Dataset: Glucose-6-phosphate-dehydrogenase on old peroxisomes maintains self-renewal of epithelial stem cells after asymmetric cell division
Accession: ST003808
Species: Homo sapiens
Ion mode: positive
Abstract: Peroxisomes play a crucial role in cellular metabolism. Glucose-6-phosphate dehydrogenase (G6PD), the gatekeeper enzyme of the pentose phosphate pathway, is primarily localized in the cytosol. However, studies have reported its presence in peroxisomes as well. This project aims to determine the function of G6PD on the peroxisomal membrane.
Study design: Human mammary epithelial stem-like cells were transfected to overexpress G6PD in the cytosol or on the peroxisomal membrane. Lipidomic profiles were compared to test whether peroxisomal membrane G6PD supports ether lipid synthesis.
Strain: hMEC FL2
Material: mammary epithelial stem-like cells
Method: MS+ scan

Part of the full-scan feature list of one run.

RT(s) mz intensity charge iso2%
41 437.200 2.5e3 - -
61 432.200 6.7e3 - -
73 427.100 1.9e3 - -
83 452.200 7.7e4 - -
83 457.200 1.6e4 - -
83 403.100 2.2e3 - -
98 413.200 1.6e3 - -
100 484.200 2.3e3 - -
116 427.100 1.2e3 - -
138 410.200 2.7e3 - -
151 496.200 2.5e3 - -
175 531.400 3.4e4 - -
177 529.400 6.6e5 - -
230 531.400 5.2e3 - -
230 403.200 2.2e3 - -
248 584.400 1.7e3 - -
252 427.200 1.0e3 - -
260 529.400 1.8e4 - -
277 408.200 2.6e3 - -
291 402.200 8.1e3 - -
297 752.700 1.6e4 1 -
299 409.200 7.9e3 - -
301 424.200 6.0e3 - -
303 459.400 2.7e3 - -
321 471.400 1.6e3 - -
325 445.400 3.7e4 - -
336 529.400 3.9e3 - -
348 422.200 1.4e3 - -
360 436.400 1.3e3 - -
376 529.400 3.7e3 - -
388 450.400 1.8e4 - -
391 429.200 5.6e3 - -
411 403.200 1.4e3 - -
433 450.200 3.0e3 - -
450 548.400 5.3e3 - -
452 423.400 1.6e3 - -
484 403.200 1.3e3 - -
517 430.400 1.6e3 - -
519 734.400 2.5e3 - -
527 553.400 3.7e3 - -
